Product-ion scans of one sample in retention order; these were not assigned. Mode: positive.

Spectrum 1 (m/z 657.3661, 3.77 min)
657.3655,100.0

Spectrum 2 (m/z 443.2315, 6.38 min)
443.2305,100.0
399.1720,11.2
307.2612,6.2
308.2646,5.1

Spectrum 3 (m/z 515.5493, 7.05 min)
258.2784,100.0
259.2820,21.4

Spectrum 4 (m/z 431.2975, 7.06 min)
431.2965,100.0
326.3028,10.7
323.1200,6.7
327.3031,5.8
136.9222,4.8

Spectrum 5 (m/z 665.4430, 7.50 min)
665.4452,100.0

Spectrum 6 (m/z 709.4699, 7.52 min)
709.4699,100.0
337.1785,5.2

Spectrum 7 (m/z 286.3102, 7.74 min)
284.3314,100.0
286.3108,15.7
268.2989,3.2

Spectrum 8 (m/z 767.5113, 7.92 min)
767.5127,100.0
399.1774,12.7
765.4106,7.0
433.1601,4.7
668.4167,3.6
372.3357,3.1
411.1699,2.9

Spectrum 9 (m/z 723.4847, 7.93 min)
723.4861,100.0
721.3908,3.9
399.1780,2.9

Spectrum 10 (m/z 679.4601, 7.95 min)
679.4600,100.0
677.3631,3.7

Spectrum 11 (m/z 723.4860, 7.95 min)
723.4868,100.0
721.3918,19.8
399.1792,5.2

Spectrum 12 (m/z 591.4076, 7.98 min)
591.4078,100.0
591.2875,1.9

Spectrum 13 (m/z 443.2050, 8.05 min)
443.2055,100.0
142.9384,19.0
419.1718,6.1
363.2481,5.5
364.2527,4.4

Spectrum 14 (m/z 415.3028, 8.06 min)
283.2628,100.0
415.3024,95.7
284.2660,24.3
297.2792,6.9
310.3103,3.6
285.2704,3.2

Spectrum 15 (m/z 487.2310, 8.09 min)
487.2307,100.0
142.9388,11.7
367.2804,5.7
407.2742,3.9
419.1755,3.2
437.1854,2.3
401.1665,1.6
319.2218,1.2
368.2813,1.2
383.1545,1.2
383.2764,1.1
485.2887,1.0
363.2471,0.9
365.1474,0.9
408.2761,0.8
420.1801,0.7
144.9344,0.5

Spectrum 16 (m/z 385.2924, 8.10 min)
297.2787,100.0
324.3250,36.1
298.2814,24.2
283.2625,12.5
325.3291,10.3
385.2917,10.1

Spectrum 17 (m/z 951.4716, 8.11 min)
487.2308,100.0
488.2332,25.6
489.2328,11.3
951.4699,6.8
481.2161,3.5

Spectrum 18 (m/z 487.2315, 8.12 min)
487.2307,100.0
142.9384,12.8
367.2814,5.6
419.1778,5.3
407.2741,4.8
437.1884,3.6
383.2780,2.9
383.1566,2.2
401.1656,2.2
420.1796,1.6
239.1490,1.5
408.2757,1.3
368.2867,1.2
177.1120,1.1
485.2953,0.9
363.2472,0.8
402.1675,0.8
365.1477,0.8

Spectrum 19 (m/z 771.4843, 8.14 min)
771.4863,100.0
481.2196,2.4

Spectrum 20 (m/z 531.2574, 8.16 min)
531.2564,100.0
283.2639,20.3
201.1098,15.8
411.3067,13.3
284.2657,6.6
202.1161,4.7
451.2948,4.7
142.9383,4.5
412.3087,3.3
528.4264,2.2

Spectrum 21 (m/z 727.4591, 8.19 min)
727.4598,100.0
727.5864,2.0

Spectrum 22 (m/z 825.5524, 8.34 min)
825.5544,100.0

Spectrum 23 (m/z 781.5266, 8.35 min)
781.5273,100.0
133.0854,0.7

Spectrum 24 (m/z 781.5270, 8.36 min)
781.5277,100.0
177.1120,0.6

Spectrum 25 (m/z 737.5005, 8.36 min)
737.5010,100.0

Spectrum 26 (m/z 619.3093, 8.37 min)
619.3098,100.0
499.3625,7.3
539.3536,2.5
500.3643,1.8
239.0889,1.1

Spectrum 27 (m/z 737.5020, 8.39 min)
737.5006,100.0
177.1136,0.6

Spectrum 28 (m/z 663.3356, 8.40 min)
663.3349,100.0
184.0730,11.0
543.3844,4.4
544.3872,2.4
133.0848,1.8

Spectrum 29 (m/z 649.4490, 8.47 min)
649.4503,100.0

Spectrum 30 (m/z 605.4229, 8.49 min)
605.4228,100.0
261.2167,1.9

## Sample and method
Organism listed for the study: Homo sapiens
Mass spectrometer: maXis
Sample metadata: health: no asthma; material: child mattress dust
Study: Mattress Dust
